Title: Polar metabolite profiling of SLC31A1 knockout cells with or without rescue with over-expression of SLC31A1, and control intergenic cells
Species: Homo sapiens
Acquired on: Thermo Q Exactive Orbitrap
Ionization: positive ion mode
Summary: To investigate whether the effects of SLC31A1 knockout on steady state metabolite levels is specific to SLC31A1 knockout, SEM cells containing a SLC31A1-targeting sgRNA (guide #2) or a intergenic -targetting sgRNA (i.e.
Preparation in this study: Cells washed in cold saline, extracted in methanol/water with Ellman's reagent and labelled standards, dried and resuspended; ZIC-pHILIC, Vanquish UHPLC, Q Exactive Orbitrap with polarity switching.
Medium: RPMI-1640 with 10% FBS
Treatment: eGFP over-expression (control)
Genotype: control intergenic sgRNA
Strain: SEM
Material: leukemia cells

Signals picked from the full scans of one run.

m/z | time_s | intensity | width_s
203.139 | 418 | 5.3e6 | 21
189.087 | 418 | 4.7e6 | 10
130.050 | 418 | 4.4e6 | 10
187.071 | 418 | 4.2e6 | 10
205.118 | 418 | 4.2e6 | 8
199.071 | 418 | 3.8e6 | 10
139.050 | 420 | 4.4e7 | 10
157.061 | 420 | 1.9e7 | 13
190.107 | 420 | 5.1e6 | 14
148.097 | 420 | 3.9e6 | 14
191.103 | 421 | 7.4e6 | 10
104.071 | 421 | 6.6e6 | 29
130.086 | 421 | 2.9e6 | 16
170.092 | 426 | 3.5e7 | 16
124.087 | 426 | 5.4e6 | 19
74.096 | 426 | 4.1e6 | 33
118.086 | 428 | 7.9e7 | 13
124.100 | 428 | 3.8e7 | 11
72.081 | 428 | 9.7e6 | 13
77.091 | 428 | 9.1e6 | 13
88.076 | 429 | 7.8e6 | 10
120.065 | 432 | 1.4e7 | 13
230.186 | 436 | 5.3e6 | 21
156.102 | 437 | 4.6e6 | 18
155.045 | 439 | 4.1e6 | 30
116.066 | 440 | 8.0e6 | 11
157.097 | 440 | 2.8e6 | 22
75.076 | 442 | 3.8e6 | 11
116.076 | 442 | 3.2e6 | 17
116.104 | 444 | 2.8e6 | 8
116.071 | 445 | 1.1e9 | 19
122.084 | 445 | 1.2e8 | 16
70.065 | 445 | 2.1e7 | 16
116.075 | 447 | 8.5e6 | 19
117.068 | 447 | 4.3e6 | 19
121.081 | 447 | 3.9e6 | 21
158.092 | 447 | 3.8e6 | 19
116.067 | 448 | 8.5e6 | 8
74.096 | 448 | 3.9e6 | 25
145.099 | 453 | 4.6e6 | 6
104.071 | 455 | 3.4e6 | 8
128.071 | 455 | 2.8e6 | 6
113.035 | 456 | 1.3e7 | 16
173.056 | 456 | 7.5e6 | 32
122.081 | 458 | 8.2e6 | 13
182.081 | 460 | 5.8e7 | 14
136.076 | 460 | 1.4e7 | 14
165.055 | 460 | 1.4e7 | 14
206.102 | 460 | 1.0e7 | 26
123.044 | 460 | 5.1e6 | 14
191.105 | 460 | 3.2e6 | 10
147.044 | 460 | 2.6e6 | 14
192.108 | 461 | 5.0e7 | 14
219.097 | 461 | 1.8e7 | 26
170.092 | 461 | 1.5e7 | 19
174.085 | 461 | 1.0e7 | 13
145.099 | 461 | 9.7e6 | 11
128.070 | 463 | 7.0e6 | 11
104.071 | 463 | 4.9e6 | 11
83.060 | 464 | 4.8e6 | 121
189.087 | 466 | 1.1e8 | 16
171.076 | 466 | 1.8e7 | 16
153.066 | 466 | 5.5e6 | 11
162.112 | 475 | 5.6e7 | 18
146.117 | 477 | 3.8e7 | 14
118.086 | 477 | 1.5e7 | 62
171.113 | 477 | 1.2e7 | 67
111.092 | 477 | 5.7e6 | 6
112.087 | 477 | 3.6e6 | 6
836.916 | 477 | 3.4e6 | 8
143.081 | 477 | 3.4e6 | 6
139.123 | 477 | 2.9e6 | 121
175.108 | 483 | 1.3e7 | 19
144.982 | 483 | 9.4e6 | 59
201.087 | 487 | 2.7e6 | 26
106.086 | 488 | 2.1e7 | 6
106.086 | 493 | 4.4e7 | 5
198.089 | 493 | 3.3e6 | 11
249.108 | 495 | 6.6e6 | 11
173.092 | 495 | 4.7e6 | 16
166.053 | 498 | 3.5e7 | 13
158.092 | 498 | 4.3e6 | 18
149.027 | 498 | 3.5e6 | 13
141.066 | 498 | 2.7e6 | 21
106.086 | 499 | 6.3e7 | 13
172.067 | 499 | 3.2e7 | 13
88.076 | 499 | 4.0e6 | 29
74.096 | 501 | 1.3e7 | 13
225.048 | 503 | 9.1e6 | 11
204.086 | 504 | 7.5e6 | 13
185.056 | 506 | 4.1e7 | 14
167.045 | 506 | 1.5e7 | 14
137.034 | 506 | 9.5e6 | 13
155.045 | 506 | 4.5e6 | 17
344.091 | 506 | 2.8e6 | 13
203.066 | 507 | 1.2e8 | 19
187.071 | 507 | 1.9e7 | 11
74.096 | 507 | 1.5e7 | 14
247.058 | 507 | 1.2e7 | 11
269.039 | 509 | 2.8e6 | 11
217.082 | 511 | 4.9e6 | 13
160.060 | 511 | 3.0e6 | 13
113.107 | 511 | 2.8e6 | 19
319.005 | 512 | 3.0e6 | 13
196.073 | 514 | 1.0e7 | 10
178.071 | 514 | 8.0e6 | 13
166.061 | 514 | 6.8e6 | 10
244.081 | 514 | 4.2e6 | 11
247.140 | 514 | 3.5e6 | 14
143.045 | 515 | 7.7e7 | 10
212.095 | 515 | 7.4e7 | 17
132.102 | 515 | 2.2e7 | 16
125.035 | 515 | 1.3e7 | 8
104.071 | 515 | 1.0e7 | 14
148.060 | 515 | 5.8e6 | 13
204.044 | 515 | 5.7e6 | 19
114.091 | 515 | 5.1e6 | 24
298.094 | 515 | 4.8e6 | 10
323.012 | 515 | 4.8e6 | 14
208.081 | 515 | 4.2e6 | 22
215.066 | 515 | 4.1e6 | 13
190.071 | 515 | 3.1e6 | 14
405.107 | 515 | 2.9e6 | 13
219.097 | 517 | 1.5e7 | 14
239.139 | 517 | 3.8e6 | 17
192.087 | 517 | 3.1e6 | 10
202.035 | 520 | 4.4e6 | 11
147.040 | 520 | 4.1e6 | 10
258.045 | 520 | 3.2e6 | 8
192.050 | 522 | 4.4e6 | 16
274.092 | 523 | 3.3e6 | 13
102.055 | 523 | 3.0e6 | 14
206.066 | 525 | 3.1e6 | 13
338.050 | 528 | 5.2e6 | 17
709.073 | 528 | 3.8e6 | 17
340.047 | 528 | 3.6e6 | 19
501.054 | 528 | 2.8e6 | 16
711.070 | 530 | 8.8e6 | 16
715.064 | 530 | 7.2e6 | 16
446.054 | 530 | 4.7e6 | 16
499.057 | 530 | 4.4e6 | 16
448.050 | 530 | 3.7e6 | 16
444.057 | 530 | 3.7e6 | 17
497.060 | 530 | 3.0e6 | 14
391.053 | 530 | 2.6e6 | 14
102.055 | 531 | 1.5e7 | 11
116.071 | 531 | 1.4e7 | 6
86.060 | 531 | 1.0e7 | 6
118.079 | 531 | 7.6e6 | 6
120.065 | 533 | 9.2e7 | 10
125.076 | 533 | 1.8e7 | 10
74.060 | 533 | 8.7e6 | 10
233.077 | 533 | 7.4e6 | 8
107.065 | 533 | 3.3e6 | 10
132.060 | 533 | 3.2e6 | 10
132.066 | 534 | 4.9e8 | 13
156.077 | 534 | 1.1e8 | 10
165.088 | 534 | 8.6e7 | 11
362.084 | 534 | 5.5e7 | 13
133.069 | 534 | 2.4e7 | 10
284.106 | 534 | 1.9e7 | 14
86.060 | 534 | 1.9e7 | 8
110.071 | 534 | 1.9e7 | 10
440.061 | 534 | 1.2e7 | 14
114.055 | 534 | 8.6e6 | 13
283.110 | 534 | 4.0e6 | 14
164.085 | 534 | 4.0e6 | 11
439.065 | 534 | 2.7e6 | 14
258.110 | 536 | 2.4e9 | 13
361.087 | 536 | 1.4e7 | 13
118.079 | 536 | 1.4e7 | 8
280.092 | 536 | 1.3e7 | 11
184.073 | 536 | 8.5e6 | 16
259.107 | 536 | 7.8e6 | 13
262.103 | 536 | 7.1e6 | 8
124.999 | 536 | 5.4e6 | 14
446.159 | 536 | 3.9e6 | 10
132.071 | 536 | 3.7e6 | 13
397.154 | 536 | 2.9e6 | 8
132.077 | 538 | 2.3e8 | 14
336.087 | 538 | 2.2e7 | 14
441.163 | 538 | 1.8e7 | 13
258.099 | 538 | 8.4e6 | 16
432.143 | 538 | 7.3e6 | 8
258.128 | 538 | 6.8e6 | 11
258.088 | 538 | 3.6e6 | 10
515.213 | 538 | 2.7e6 | 8
104.107 | 544 | 1.3e8 | 11
129.066 | 544 | 1.4e7 | 14
94.062 | 544 | 4.6e6 | 11
333.086 | 546 | 7.9e7 | 30
90.055 | 546 | 2.4e7 | 16
355.068 | 546 | 6.5e6 | 27
100.112 | 546 | 2.7e6 | 19
323.095 | 549 | 3.1e6 | 18
248.035 | 550 | 3.1e6 | 16
113.107 | 552 | 3.3e6 | 43
170.058 | 554 | 6.9e7 | 14
146.092 | 554 | 1.5e7 | 10
348.070 | 554 | 4.8e6 | 14
265.112 | 555 | 1.0e7 | 38
105.110 | 555 | 4.3e6 | 13
131.053 | 557 | 2.6e7 | 16
146.165 | 557 | 1.2e7 | 16
173.056 | 557 | 5.3e6 | 16
169.058 | 557 | 4.7e6 | 14
147.070 | 557 | 3.7e6 | 13
130.045 | 557 | 3.0e6 | 11
147.076 | 558 | 5.6e8 | 16
130.050 | 558 | 4.5e8 | 16
148.079 | 558 | 3.1e7 | 16
84.044 | 558 | 2.2e7 | 10
664.116 | 558 | 2.0e7 | 16
171.076 | 558 | 1.7e7 | 19
101.071 | 558 | 8.4e6 | 13
148.073 | 560 | 4.1e6 | 18
147.071 | 560 | 3.7e6 | 14
130.045 | 560 | 3.2e6 | 16
147.071 | 562 | 3.4e6 | 8
130.046 | 563 | 3.6e6 | 8
126.022 | 565 | 3.6e7 | 11
165.088 | 565 | 1.1e7 | 6
123.055 | 566 | 6.9e6 | 24
146.165 | 568 | 1.5e7 | 30
361.183 | 568 | 5.3e6 | 14
144.982 | 568 | 4.9e6 | 40
87.055 | 568 | 4.9e6 | 10
133.061 | 570 | 6.3e7 | 11
104.071 | 570 | 2.1e7 | 6
165.088 | 570 | 1.2e7 | 16
113.107 | 570 | 3.5e6 | 11
116.034 | 570 | 3.1e6 | 13
473.120 | 570 | 2.6e6 | 14
90.055 | 571 | 8.8e6 | 14
155.043 | 571 | 3.2e6 | 11
190.071 | 574 | 3.0e6 | 11
118.086 | 576 | 1.4e7 | 14
86.060 | 576 | 5.9e6 | 13
87.044 | 576 | 5.9e6 | 13
132.102 | 581 | 1.8e7 | 21
399.144 | 582 | 6.7e7 | 10
114.091 | 582 | 1.6e7 | 18
298.097 | 582 | 6.3e6 | 11
131.118 | 584 | 3.0e7 | 14
247.140 | 584 | 4.8e6 | 10
83.060 | 584 | 4.7e6 | 194
76.039 | 584 | 3.2e6 | 13
186.077 | 586 | 1.7e7 | 6
106.050 | 586 | 1.2e7 | 13
102.055 | 586 | 7.9e6 | 6
395.161 | 586 | 3.1e6 | 21
216.063 | 587 | 1.1e7 | 13
206.055 | 589 | 1.8e7 | 22
86.096 | 589 | 2.8e6 | 10
184.142 | 590 | 5.2e6 | 22
98.984 | 590 | 4.1e6 | 11
222.029 | 590 | 2.8e6 | 21
130.050 | 592 | 1.0e8 | 16
84.044 | 592 | 1.9e7 | 14
102.055 | 592 | 1.7e7 | 11
427.106 | 592 | 1.4e7 | 14
156.042 | 592 | 6.5e6 | 13
184.087 | 592 | 6.0e6 | 18
171.076 | 592 | 4.2e6 | 16
389.121 | 592 | 3.4e6 | 13
184.073 | 594 | 3.4e9 | 19
367.139 | 594 | 4.2e8 | 14
148.060 | 594 | 3.8e8 | 14
149.064 | 594 | 2.1e7 | 16
125.000 | 594 | 1.4e7 | 18
339.108 | 594 | 1.1e7 | 14
550.205 | 594 | 1.0e7 | 10
154.074 | 594 | 3.5e6 | 16
184.065 | 595 | 2.1e7 | 19
131.118 | 595 | 1.2e7 | 8
185.070 | 595 | 1.1e7 | 19
184.091 | 595 | 3.1e6 | 16
184.101 | 595 | 2.9e6 | 14
184.053 | 595 | 2.9e6 | 13
86.096 | 595 | 2.7e6 | 10
184.066 | 597 | 2.1e7 | 18
184.084 | 597 | 1.2e7 | 16
184.006 | 598 | 5.9e6 | 16
262.050 | 600 | 7.2e7 | 24
184.057 | 600 | 4.1e6 | 18
136.060 | 601 | 8.8e6 | 18
688.135 | 601 | 6.6e6 | 10
220.081 | 603 | 4.8e6 | 14
176.103 | 603 | 4.6e6 | 16
159.076 | 603 | 4.6e6 | 14
505.069 | 605 | 1.5e8 | 14
508.073 | 605 | 9.6e6 | 14
134.045 | 605 | 4.4e6 | 14
527.052 | 606 | 3.4e6 | 16
306.075 | 606 | 2.7e6 | 13
132.102 | 608 | 1.4e7 | 127
190.071 | 608 | 2.9e6 | 19
130.050 | 611 | 2.5e7 | 8
428.037 | 611 | 1.8e7 | 13
147.076 | 611 | 1.1e7 | 6
258.110 | 611 | 6.8e6 | 6
131.118 | 611 | 6.4e6 | 6
104.071 | 611 | 2.6e6 | 18
489.115 | 613 | 2.9e6 | 11
250.092 | 614 | 7.8e6 | 13
166.071 | 619 | 8.6e7 | 16
608.089 | 619 | 6.9e6 | 16
245.113 | 619 | 4.7e6 | 18
204.087 | 619 | 4.4e6 | 18
120.065 | 619 | 3.2e6 | 22
205.082 | 619 | 2.7e6 | 19
156.077 | 625 | 3.1e6 | 37
231.097 | 633 | 5.6e6 | 14
254.087 | 633 | 3.3e6 | 16
188.176 | 641 | 1.1e7 | 45
263.124 | 643 | 7.1e6 | 14
104.071 | 654 | 3.8e6 | 171
171.113 | 656 | 4.3e6 | 258
184.048 | 656 | 3.4e6 | 11
618.074 | 659 | 4.0e6 | 24
617.823 | 659 | 2.6e6 | 22
212.095 | 662 | 3.6e7 | 30
617.949 | 662 | 4.3e6 | 21
705.940 | 662 | 2.8e6 | 22
508.003 | 664 | 8.5e7 | 13
529.972 | 664 | 2.5e7 | 13
164.128 | 664 | 1.8e7 | 27
570.999 | 664 | 1.4e7 | 13
706.083 | 664 | 3.6e6 | 24
706.369 | 664 | 2.9e6 | 22
706.226 | 665 | 3.1e6 | 27
157.170 | 667 | 1.3e7 | 69
405.009 | 672 | 5.5e6 | 13
422.036 | 672 | 3.1e6 | 14
140.082 | 673 | 3.6e6 | 29
180.050 | 675 | 3.8e6 | 11
74.096 | 677 | 8.1e6 | 94
247.094 | 677 | 4.2e6 | 19
136.062 | 678 | 2.2e7 | 63
291.130 | 678 | 6.0e6 | 11
203.150 | 685 | 6.0e6 | 19
305.098 | 686 | 1.5e7 | 11
327.080 | 686 | 1.1e7 | 13
350.156 | 686 | 7.5e6 | 11
709.935 | 686 | 6.2e6 | 48
709.792 | 686 | 5.0e6 | 40
343.054 | 686 | 2.6e6 | 13
710.078 | 688 | 5.8e6 | 45
828.090 | 688 | 4.2e6 | 47
710.364 | 688 | 2.8e6 | 39
242.642 | 691 | 9.3e6 | 18
277.103 | 693 | 5.5e6 | 11
710.221 | 693 | 4.4e6 | 47
827.923 | 693 | 3.1e6 | 39
613.159 | 718 | 2.7e6 | 13
484.976 | 728 | 1.0e7 | 13
502.002 | 728 | 7.2e6 | 13
506.943 | 728 | 3.5e6 | 14
547.972 | 728 | 3.4e6 | 14
189.160 | 733 | 3.6e6 | 18
483.992 | 746 | 6.3e6 | 13
116.071 | 754 | 6.7e6 | 18
133.097 | 756 | 6.5e6 | 16
146.165 | 765 | 8.5e6 | 26
161.128 | 767 | 1.0e7 | 20
74.096 | 767 | 7.7e6 | 21
144.102 | 767 | 4.1e6 | 18
74.096 | 772 | 5.6e6 | 7
523.998 | 786 | 5.6e6 | 15
74.096 | 809 | 5.8e6 | 7
246.181 | 809 | 2.6e6 | 23
218.186 | 816 | 3.2e6 | 73
118.086 | 817 | 4.2e6 | 20
74.096 | 819 | 6.9e6 | 11
155.127 | 821 | 1.2e7 | 18
147.113 | 821 | 8.7e6 | 19
137.103 | 821 | 6.3e6 | 18
130.086 | 821 | 4.9e6 | 19
322.077 | 824 | 2.7e7 | 13
344.059 | 825 | 3.1e7 | 11
367.135 | 825 | 1.0e7 | 11
360.033 | 825 | 5.3e6 | 10
74.096 | 832 | 8.5e6 | 39
118.086 | 838 | 4.4e6 | 19
83.060 | 845 | 2.8e6 | 10
175.119 | 847 | 3.3e8 | 24
176.116 | 847 | 4.6e6 | 26
113.107 | 847 | 3.4e6 | 10
158.092 | 847 | 2.9e6 | 26
130.097 | 850 | 3.2e6 | 29
184.124 | 850 | 2.9e6 | 26
185.127 | 851 | 5.9e7 | 26
118.086 | 853 | 4.4e6 | 19
118.086 | 868 | 4.4e6 | 46
127.098 | 868 | 2.6e6 | 39
113.107 | 881 | 3.3e6 | 203
118.086 | 922 | 4.3e6 | 26
74.096 | 928 | 7.5e6 | 25
118.086 | 931 | 4.2e6 | 11
158.165 | 933 | 2.6e6 | 85
